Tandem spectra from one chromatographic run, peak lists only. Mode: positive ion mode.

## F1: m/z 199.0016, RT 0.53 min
+++ (>30%): 153.007; 175.986 | ++ (10-30%): 98.978; 116.991; 135.000; 154.963; 157.979; 174.991; 176.022; 176.972; 177.009; 177.952; 193.997; 195.017; 195.967 | + (<10%): 123.083; 132.962; 146.960; 148.967; 158.016; 159.970; 177.975

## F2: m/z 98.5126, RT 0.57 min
+++ (>30%): 96.011 | ++ (10-30%): 87.004; 88.004 | + (<10%): 86.005

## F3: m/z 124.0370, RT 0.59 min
+++ (>30%): 124.037 | ++ (10-30%): 101.036 | + (<10%): 90.949; 98.028; 109.025

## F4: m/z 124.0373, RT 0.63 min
+++ (>30%): 124.039 | ++ (10-30%): 109.032 | + (<10%): 78.040; 100.023; 107.017; 113.026; 116.003

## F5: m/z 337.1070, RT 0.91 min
+++ (>30%): 337.104 | ++ (10-30%): 335.225 | + (<10%): 161.094; 199.115; 217.996; 223.926; 225.069; 241.035; 259.017; 263.070; 269.071; 270.979; 278.213; 279.122; 286.929; 290.018; 293.951; 295.987; 300.040; 303.300; 333.005; 335.198

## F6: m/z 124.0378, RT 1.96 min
+++ (>30%): 124.039 | ++ (10-30%): 91.019; 109.028; 112.021 | + (<10%): 96.043; 116.979

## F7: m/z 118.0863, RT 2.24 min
+++ (>30%): 118.088 | ++ (10-30%): 76.928; 101.028

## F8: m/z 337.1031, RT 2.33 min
+++ (>30%): 337.104 | ++ (10-30%): 123.043; 215.060; 260.036; 313.915 | + (<10%): 154.938; 178.020; 201.039; 214.042; 253.997; 276.958; 295.004

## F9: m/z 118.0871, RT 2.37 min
+++ (>30%): 118.087 | ++ (10-30%): 98.985 | + (<10%): 102.056

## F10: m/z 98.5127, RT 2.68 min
+++ (>30%): 96.010 | ++ (10-30%): 87.004 | + (<10%): 95.013; 96.117

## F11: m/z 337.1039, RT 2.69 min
+++ (>30%): 337.106 | ++ (10-30%): 176.020; 255.022 | + (<10%): 121.037; 213.010; 237.114; 237.992; 286.917; 291.126; 293.048; 314.873; 319.233

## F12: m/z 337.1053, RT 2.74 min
+++ (>30%): 337.107 | + (<10%): 87.044; 127.040; 132.880; 152.020; 163.028; 220.897; 221.077; 237.076; 237.112; 256.027; 262.975; 269.078; 285.271; 291.009; 293.035; 296.946; 301.171; 313.060; 320.869; 327.731; 335.089

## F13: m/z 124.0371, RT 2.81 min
+++ (>30%): 124.037 | + (<10%): 113.034

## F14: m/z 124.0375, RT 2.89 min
+++ (>30%): 124.039 | ++ (10-30%): 78.043 | + (<10%): 79.055; 113.965

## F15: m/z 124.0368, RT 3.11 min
+++ (>30%): 124.038 | ++ (10-30%): 108.062; 112.029 | + (<10%): 82.052; 84.961; 91.011

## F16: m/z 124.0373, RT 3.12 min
+++ (>30%): 124.039 | ++ (10-30%): 100.024 | + (<10%): 96.040; 97.028; 99.947; 109.025

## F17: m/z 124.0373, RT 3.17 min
+++ (>30%): 124.037 | + (<10%): 79.054; 90.948

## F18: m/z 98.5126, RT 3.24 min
+++ (>30%): 87.006; 96.011 | ++ (10-30%): 88.021 | + (<10%): 96.077; 97.009

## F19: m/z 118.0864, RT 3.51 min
+++ (>30%): 118.088 | ++ (10-30%): 105.024 | + (<10%): 98.973

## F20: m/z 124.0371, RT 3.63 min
+++ (>30%): 124.040 | ++ (10-30%): 100.033

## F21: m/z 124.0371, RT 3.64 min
+++ (>30%): 124.040 | + (<10%): 122.021

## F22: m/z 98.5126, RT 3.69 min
+++ (>30%): 87.007; 96.009

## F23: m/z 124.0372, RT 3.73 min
+++ (>30%): 124.039 | ++ (10-30%): 100.023; 113.970

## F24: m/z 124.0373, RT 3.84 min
+++ (>30%): 124.038 | ++ (10-30%): 88.023; 117.960 | + (<10%): 80.050; 81.016; 83.059; 112.039; 113.966

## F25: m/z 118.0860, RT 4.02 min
+++ (>30%): 118.087 | ++ (10-30%): 106.024 | + (<10%): 98.971

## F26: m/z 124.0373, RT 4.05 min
+++ (>30%): 124.039 | + (<10%): 105.035

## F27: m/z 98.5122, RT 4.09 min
+++ (>30%): 87.005; 96.007 | ++ (10-30%): 86.007; 97.010

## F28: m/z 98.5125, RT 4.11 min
+++ (>30%): 87.004; 96.009 | ++ (10-30%): 85.023; 86.008; 88.025; 90.946 | + (<10%): 95.010

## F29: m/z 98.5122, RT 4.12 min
+++ (>30%): 87.004; 96.009 | + (<10%): 82.065; 90.945

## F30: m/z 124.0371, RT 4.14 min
+++ (>30%): 124.037 | ++ (10-30%): 99.945; 101.006 | + (<10%): 84.045; 107.043; 108.046; 109.027

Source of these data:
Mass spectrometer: maXis
Study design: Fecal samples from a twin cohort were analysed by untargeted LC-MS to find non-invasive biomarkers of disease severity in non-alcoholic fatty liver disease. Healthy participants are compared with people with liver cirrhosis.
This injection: method: reverse phase C18, ESI positive, maXis II; run type: blank
Dataset: twin study
